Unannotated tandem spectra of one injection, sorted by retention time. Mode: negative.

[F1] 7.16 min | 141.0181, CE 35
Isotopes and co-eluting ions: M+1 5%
moz:51.0643 intensity:30
moz:56.9128 intensity:36
moz:63.9255 intensity:37
moz:63.9612 intensity:262
moz:69.0333 intensity:449
moz:71.0123 intensity:41
moz:74.9926 intensity:999
moz:83.0599 intensity:39
moz:93.0335 intensity:59
moz:96.9588 intensity:356
moz:97.0282 intensity:602
moz:141.0193 intensity:274

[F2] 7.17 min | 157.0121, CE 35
moz:65.0133 intensity:25
moz:74.9925 intensity:35
moz:78.9720 intensity:25
moz:79.9798 intensity:31
moz:85.0647 intensity:9
moz:89.0133 intensity:13
moz:90.9701 intensity:219
moz:91.0290 intensity:13
moz:92.0493 intensity:93
moz:93.0526 intensity:364
moz:93.9593 intensity:9
moz:113.0597 intensity:13
moz:115.0288 intensity:25
moz:130.0399 intensity:83
moz:134.0223 intensity:567
moz:134.9723 intensity:9
moz:139.0754 intensity:10
moz:157.0130 intensity:999

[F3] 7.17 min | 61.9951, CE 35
moz:61.9871 intensity:999
moz:61.9952 intensity:285

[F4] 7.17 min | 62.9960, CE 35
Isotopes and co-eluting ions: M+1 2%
moz:60.9919 intensity:5
moz:62.9961 intensity:999

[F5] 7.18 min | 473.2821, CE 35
moz:69.9921 intensity:11
moz:70.0099 intensity:10
moz:73.0807 intensity:11
moz:152.9711 intensity:11
moz:180.0635 intensity:10
moz:205.1592 intensity:84
moz:226.9163 intensity:14
moz:343.2379 intensity:11
moz:346.8893 intensity:11
moz:378.3210 intensity:14
moz:416.0731 intensity:11
moz:457.2517 intensity:23
moz:473.2826 intensity:999

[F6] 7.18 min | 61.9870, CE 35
moz:61.9871 intensity:999
moz:61.9951 intensity:281

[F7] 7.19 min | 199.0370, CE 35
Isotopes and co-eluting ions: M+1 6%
moz:78.9578 intensity:860
moz:96.9683 intensity:14
moz:124.9997 intensity:999
moz:152.9948 intensity:118
moz:171.0055 intensity:122
moz:180.9989 intensity:15
moz:199.0370 intensity:591

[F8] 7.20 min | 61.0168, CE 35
moz:60.9919 intensity:999

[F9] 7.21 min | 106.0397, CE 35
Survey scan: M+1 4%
moz:59.9952 intensity:35
moz:64.0180 intensity:106
moz:65.0132 intensity:142
moz:79.0288 intensity:6
moz:106.0398 intensity:999

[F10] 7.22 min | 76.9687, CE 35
moz:59.9660 intensity:32
moz:59.9841 intensity:29
moz:76.9688 intensity:999

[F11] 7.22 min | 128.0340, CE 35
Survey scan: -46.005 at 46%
moz:68.9664 intensity:18
moz:79.9561 intensity:50
moz:125.1014 intensity:16
moz:128.0342 intensity:999

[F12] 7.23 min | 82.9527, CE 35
moz:66.9580 intensity:50
moz:82.9529 intensity:999

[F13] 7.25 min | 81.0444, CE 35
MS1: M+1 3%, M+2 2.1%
moz:64.0180 intensity:62
moz:65.0133 intensity:212
moz:81.0445 intensity:999

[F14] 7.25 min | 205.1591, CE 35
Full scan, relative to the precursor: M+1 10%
moz:56.9946 intensity:39
moz:59.9841 intensity:6
moz:79.9561 intensity:6
moz:125.8988 intensity:6
moz:166.0534 intensity:44
moz:189.1277 intensity:7
moz:205.1591 intensity:999

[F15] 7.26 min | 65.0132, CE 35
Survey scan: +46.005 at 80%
moz:62.9629 intensity:8
moz:65.0133 intensity:999

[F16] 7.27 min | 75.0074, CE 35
moz:55.9615 intensity:32
moz:59.9661 intensity:154
moz:63.8852 intensity:33
moz:75.0075 intensity:999

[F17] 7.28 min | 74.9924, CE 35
moz:59.9661 intensity:43
moz:68.9613 intensity:8
moz:74.9925 intensity:999

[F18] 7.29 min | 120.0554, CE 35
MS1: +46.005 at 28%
moz:57.0041 intensity:19
moz:61.9871 intensity:51
moz:79.0289 intensity:37
moz:92.0141 intensity:17
moz:93.0335 intensity:35
moz:112.8410 intensity:20
moz:120.0555 intensity:999

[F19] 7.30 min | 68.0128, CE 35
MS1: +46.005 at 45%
moz:50.0024 intensity:356
moz:52.0234 intensity:14
moz:53.7371 intensity:12
moz:63.8198 intensity:13
moz:65.9973 intensity:23
moz:68.0129 intensity:999

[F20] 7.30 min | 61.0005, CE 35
moz:60.9918 intensity:999

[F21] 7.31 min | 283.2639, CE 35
moz:71.0126 intensity:8
moz:98.0235 intensity:7
moz:108.0805 intensity:11
moz:147.0917 intensity:8
moz:149.1074 intensity:68
moz:159.0918 intensity:35
moz:171.0917 intensity:16
moz:177.0659 intensity:11
moz:189.1026 intensity:342
moz:193.0972 intensity:13
moz:195.0770 intensity:24
moz:206.1053 intensity:15
moz:207.1130 intensity:23
moz:221.1289 intensity:14
moz:224.1160 intensity:12
moz:239.1400 intensity:7
moz:265.1196 intensity:22
moz:283.2641 intensity:999

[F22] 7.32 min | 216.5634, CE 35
moz:66.9648 intensity:999
moz:76.9516 intensity:705
moz:96.1347 intensity:708
moz:145.0114 intensity:988
moz:148.1117 intensity:848
moz:182.0645 intensity:843

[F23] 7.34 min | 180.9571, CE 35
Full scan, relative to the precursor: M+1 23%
moz:61.9871 intensity:28
moz:71.9738 intensity:22
moz:74.9926 intensity:999
moz:75.9050 intensity:28
moz:78.9578 intensity:75
moz:80.9156 intensity:64
moz:83.1048 intensity:26
moz:89.9029 intensity:23
moz:93.8787 intensity:24
moz:95.9749 intensity:36
moz:140.9646 intensity:496
moz:158.9754 intensity:182
moz:180.9576 intensity:39

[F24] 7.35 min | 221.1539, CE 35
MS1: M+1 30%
moz:56.9945 intensity:10
moz:61.9182 intensity:8
moz:75.8825 intensity:9
moz:78.9578 intensity:73
moz:79.9560 intensity:21
moz:82.0688 intensity:9
moz:95.0364 intensity:8
moz:96.9588 intensity:29
moz:118.9505 intensity:9
moz:120.9658 intensity:10
moz:124.9995 intensity:26
moz:164.0826 intensity:10
moz:164.9922 intensity:17
moz:181.0258 intensity:17
moz:189.9099 intensity:10
moz:207.1380 intensity:11
moz:219.0032 intensity:33
moz:221.1541 intensity:999

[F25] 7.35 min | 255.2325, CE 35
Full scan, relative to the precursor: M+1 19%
moz:78.9175 intensity:7
moz:157.0122 intensity:6
moz:255.2327 intensity:999

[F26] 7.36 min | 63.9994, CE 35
moz:54.8976 intensity:30
moz:63.9994 intensity:999

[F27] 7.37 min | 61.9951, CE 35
moz:61.9871 intensity:999
moz:61.9951 intensity:213

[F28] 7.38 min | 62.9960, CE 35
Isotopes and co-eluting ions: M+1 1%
moz:60.9919 intensity:6
moz:62.9961 intensity:999

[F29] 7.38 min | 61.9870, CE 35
moz:61.9871 intensity:999
moz:61.9951 intensity:246

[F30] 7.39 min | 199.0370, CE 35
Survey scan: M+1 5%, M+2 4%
moz:78.9578 intensity:810
moz:96.9684 intensity:15
moz:106.0397 intensity:10
moz:124.9998 intensity:999
moz:152.9949 intensity:108
moz:171.0056 intensity:99
moz:180.9987 intensity:12
moz:199.0371 intensity:578

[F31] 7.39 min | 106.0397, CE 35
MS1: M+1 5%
moz:59.9953 intensity:31
moz:64.0180 intensity:108
moz:65.0133 intensity:140
moz:79.0289 intensity:8
moz:106.0398 intensity:999

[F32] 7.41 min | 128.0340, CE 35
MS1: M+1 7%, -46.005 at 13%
moz:67.0701 intensity:10
moz:73.0117 intensity:11
moz:79.9560 intensity:20
moz:82.0285 intensity:27
moz:84.0442 intensity:17
moz:91.9072 intensity:9
moz:103.9288 intensity:11
moz:112.0732 intensity:9
moz:117.0233 intensity:9
moz:126.1526 intensity:11
moz:128.0342 intensity:999

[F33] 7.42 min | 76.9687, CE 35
moz:59.9660 intensity:35
moz:59.9840 intensity:41
moz:76.9688 intensity:999

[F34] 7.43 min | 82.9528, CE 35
moz:66.9580 intensity:53
moz:82.9529 intensity:999

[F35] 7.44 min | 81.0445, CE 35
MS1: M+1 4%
moz:64.0181 intensity:60
moz:65.0133 intensity:179
moz:81.0445 intensity:999

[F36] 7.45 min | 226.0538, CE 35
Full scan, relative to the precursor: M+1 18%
moz:57.0333 intensity:980
moz:61.9872 intensity:145
moz:63.9612 intensity:23
moz:68.9410 intensity:25
moz:92.0494 intensity:69
moz:93.0444 intensity:79
moz:141.0004 intensity:317
moz:156.0115 intensity:999
moz:189.0072 intensity:27
moz:202.8464 intensity:25
moz:209.1543 intensity:31
moz:221.0694 intensity:88
moz:226.0539 intensity:523

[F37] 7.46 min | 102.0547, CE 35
moz:51.7680 intensity:41
moz:59.1465 intensity:38
moz:61.9872 intensity:191
moz:73.0283 intensity:685
moz:89.3199 intensity:35
moz:102.0549 intensity:999

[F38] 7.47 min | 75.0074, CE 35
moz:51.0555 intensity:32
moz:59.9660 intensity:145
moz:75.0075 intensity:999

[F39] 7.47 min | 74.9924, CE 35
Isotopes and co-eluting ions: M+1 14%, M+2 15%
moz:59.9660 intensity:23
moz:74.9925 intensity:999

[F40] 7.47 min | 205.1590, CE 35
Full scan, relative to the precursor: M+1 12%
moz:56.9945 intensity:45
moz:59.9840 intensity:7
moz:79.9562 intensity:6
moz:123.9008 intensity:5
moz:125.8982 intensity:5
moz:164.9702 intensity:13
moz:166.0534 intensity:52
moz:189.1275 intensity:6
moz:205.1591 intensity:999

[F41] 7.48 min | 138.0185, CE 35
moz:76.9784 intensity:51
moz:96.0440 intensity:50
moz:96.0554 intensity:112
moz:103.9189 intensity:85
moz:108.0204 intensity:338
moz:109.0048 intensity:165
moz:138.0186 intensity:999

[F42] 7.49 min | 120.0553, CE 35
moz:61.9871 intensity:49
moz:63.8905 intensity:27
moz:65.0132 intensity:27
moz:65.9972 intensity:22
moz:79.0289 intensity:38
moz:93.0444 intensity:22
moz:103.9191 intensity:30
moz:120.0556 intensity:999

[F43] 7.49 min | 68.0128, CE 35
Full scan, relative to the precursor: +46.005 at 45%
moz:50.0024 intensity:343
moz:62.9738 intensity:13
moz:63.8119 intensity:12
moz:65.9972 intensity:31
moz:66.4530 intensity:15
moz:68.0129 intensity:999

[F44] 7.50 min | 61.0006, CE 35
moz:60.9918 intensity:999

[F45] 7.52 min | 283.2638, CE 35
moz:71.0126 intensity:7
moz:98.0235 intensity:7
moz:108.0805 intensity:8
moz:147.0916 intensity:8
moz:149.1075 intensity:64
moz:156.0683 intensity:8
moz:159.0919 intensity:31
moz:171.0917 intensity:10
moz:177.0659 intensity:12
moz:189.1026 intensity:283
moz:193.0977 intensity:8
moz:195.0768 intensity:26
moz:207.1133 intensity:22
moz:221.1290 intensity:11
moz:221.9075 intensity:7
moz:224.1158 intensity:10
moz:265.1202 intensity:16
moz:283.2641 intensity:999

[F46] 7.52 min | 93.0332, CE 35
moz:65.0132 intensity:27
moz:65.0383 intensity:15
moz:65.9972 intensity:15
moz:73.0102 intensity:39
moz:74.9894 intensity:13
moz:93.0333 intensity:999

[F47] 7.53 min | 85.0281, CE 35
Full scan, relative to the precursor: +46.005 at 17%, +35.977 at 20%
moz:68.9551 intensity:352
moz:75.8893 intensity:69
moz:85.0282 intensity:999

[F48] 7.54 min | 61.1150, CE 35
moz:60.9918 intensity:999

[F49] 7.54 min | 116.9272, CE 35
moz:71.0490 intensity:48
moz:73.0283 intensity:25
moz:76.0310 intensity:9
moz:90.0085 intensity:15
moz:91.8952 intensity:9
moz:99.0436 intensity:10
moz:99.9246 intensity:198
moz:109.9019 intensity:8
moz:116.9273 intensity:999

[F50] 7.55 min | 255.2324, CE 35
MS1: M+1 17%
moz:78.9176 intensity:8
moz:255.2328 intensity:999

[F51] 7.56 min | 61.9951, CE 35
moz:61.9871 intensity:999
moz:61.9951 intensity:206

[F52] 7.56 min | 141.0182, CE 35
moz:63.9086 intensity:27
moz:63.9612 intensity:125
moz:66.8957 intensity:33
moz:69.0334 intensity:167
moz:74.9925 intensity:999
moz:75.9934 intensity:44
moz:83.0428 intensity:29
moz:93.0333 intensity:30
moz:96.9589 intensity:157
moz:97.0283 intensity:265
moz:97.9248 intensity:30
moz:131.9943 intensity:29
moz:141.0195 intensity:254

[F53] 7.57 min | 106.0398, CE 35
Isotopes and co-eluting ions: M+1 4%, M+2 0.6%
moz:59.9953 intensity:30
moz:64.0180 intensity:114
moz:65.0133 intensity:136
moz:79.0289 intensity:10
moz:106.0398 intensity:999

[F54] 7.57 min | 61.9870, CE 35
moz:61.9871 intensity:999
moz:61.9951 intensity:192

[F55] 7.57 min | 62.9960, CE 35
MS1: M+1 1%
moz:60.9919 intensity:6
moz:62.9961 intensity:999

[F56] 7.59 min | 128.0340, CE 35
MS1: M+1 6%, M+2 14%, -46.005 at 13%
moz:75.0976 intensity:7
moz:79.9561 intensity:12
moz:82.0285 intensity:21
moz:128.0341 intensity:999

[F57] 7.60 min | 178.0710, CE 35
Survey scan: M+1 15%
moz:58.9620 intensity:121
moz:60.9919 intensity:999
moz:78.9176 intensity:219
moz:78.9579 intensity:107
moz:79.9560 intensity:211
moz:80.9155 intensity:343
moz:82.0395 intensity:117
moz:113.1181 intensity:100
moz:113.9258 intensity:106
moz:130.8704 intensity:105
moz:165.0082 intensity:112

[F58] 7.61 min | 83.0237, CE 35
moz:66.9580 intensity:114
moz:83.0238 intensity:999

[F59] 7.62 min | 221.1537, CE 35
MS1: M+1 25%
moz:50.9220 intensity:8
moz:78.9577 intensity:61
moz:79.9560 intensity:12
moz:84.8869 intensity:13
moz:96.9588 intensity:24
moz:164.9926 intensity:13
moz:168.9481 intensity:14
moz:180.9483 intensity:25
moz:207.1384 intensity:14
moz:208.9415 intensity:10
moz:219.0363 intensity:10
moz:221.1542 intensity:999

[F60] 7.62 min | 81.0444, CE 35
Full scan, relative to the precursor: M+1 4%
moz:64.0181 intensity:50
moz:65.0133 intensity:214
moz:81.0445 intensity:999

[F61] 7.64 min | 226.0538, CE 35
moz:57.0333 intensity:811
moz:58.9873 intensity:26
moz:61.9871 intensity:102
moz:63.9612 intensity:29
moz:64.9690 intensity:26
moz:72.9830 intensity:28
moz:86.0236 intensity:24
moz:92.0493 intensity:100
moz:106.8697 intensity:25
moz:124.9903 intensity:44
moz:141.0005 intensity:229
moz:142.1116 intensity:23
moz:156.0115 intensity:999
moz:197.0152 intensity:34
moz:213.9339 intensity:29
moz:220.0329 intensity:89
moz:226.0538 intensity:594

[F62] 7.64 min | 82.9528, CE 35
moz:66.9579 intensity:48
moz:82.9529 intensity:999

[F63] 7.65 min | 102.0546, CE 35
moz:61.9871 intensity:196
moz:68.0356 intensity:39
moz:73.0282 intensity:575
moz:102.0548 intensity:999

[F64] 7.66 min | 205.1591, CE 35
moz:56.9945 intensity:36
moz:59.9840 intensity:6
moz:82.8991 intensity:6
moz:123.9008 intensity:5
moz:125.8982 intensity:7
moz:152.9705 intensity:8
moz:164.9703 intensity:57
moz:165.9698 intensity:5
moz:166.0536 intensity:43
moz:192.9630 intensity:13
moz:205.1591 intensity:999

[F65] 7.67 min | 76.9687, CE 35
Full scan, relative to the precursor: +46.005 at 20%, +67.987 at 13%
moz:59.9660 intensity:36
moz:59.9840 intensity:30
moz:76.9688 intensity:999

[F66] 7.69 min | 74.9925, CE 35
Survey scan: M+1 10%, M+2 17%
moz:59.9660 intensity:16
moz:65.9575 intensity:6
moz:72.9918 intensity:6
moz:74.9925 intensity:999

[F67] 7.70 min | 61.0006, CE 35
moz:60.9918 intensity:999

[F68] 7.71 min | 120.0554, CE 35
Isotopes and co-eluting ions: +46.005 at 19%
moz:56.0630 intensity:28
moz:61.9872 intensity:32
moz:66.9700 intensity:25
moz:79.0288 intensity:38
moz:82.9225 intensity:30
moz:85.9754 intensity:30
moz:103.9190 intensity:29
moz:104.9329 intensity:27
moz:120.0556 intensity:999

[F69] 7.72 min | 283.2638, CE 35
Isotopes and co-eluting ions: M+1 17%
moz:149.1075 intensity:19
moz:159.0916 intensity:5
moz:189.1025 intensity:73
moz:195.0766 intensity:8
moz:207.1131 intensity:8
moz:221.1175 intensity:7
moz:265.1197 intensity:6
moz:283.2639 intensity:999

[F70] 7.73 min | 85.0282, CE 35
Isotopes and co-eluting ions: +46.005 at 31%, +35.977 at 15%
moz:68.9550 intensity:277
moz:79.0818 intensity:76
moz:85.0282 intensity:999

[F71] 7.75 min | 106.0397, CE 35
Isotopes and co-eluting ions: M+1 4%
moz:59.9953 intensity:45
moz:64.0180 intensity:103
moz:65.0133 intensity:142
moz:79.0287 intensity:6
moz:106.0398 intensity:999

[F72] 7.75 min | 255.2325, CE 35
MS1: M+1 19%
moz:78.9175 intensity:6
moz:255.2327 intensity:999

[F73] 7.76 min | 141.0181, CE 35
moz:63.9613 intensity:198
moz:69.0334 intensity:195
moz:74.9925 intensity:999
moz:82.9119 intensity:55
moz:96.9589 intensity:162
moz:97.0282 intensity:311
moz:114.0087 intensity:58
moz:123.0295 intensity:50
moz:141.0195 intensity:290

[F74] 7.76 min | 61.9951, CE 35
moz:61.9871 intensity:999
moz:61.9951 intensity:169

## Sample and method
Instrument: Q Exactive
Preparation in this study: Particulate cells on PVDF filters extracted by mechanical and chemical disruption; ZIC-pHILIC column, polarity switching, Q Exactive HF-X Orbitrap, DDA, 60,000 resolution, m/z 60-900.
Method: HILIC negative mode DDA
Time: 96 hours
Latitude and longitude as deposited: 48.15 N, 123.01 W
Dose: 90 nM
Material: marine particulate matter on filter
Setting: Puget Sound seawater, 8 m depth, summer
Treatment: 13C7,15N-labelled homarine
Dataset: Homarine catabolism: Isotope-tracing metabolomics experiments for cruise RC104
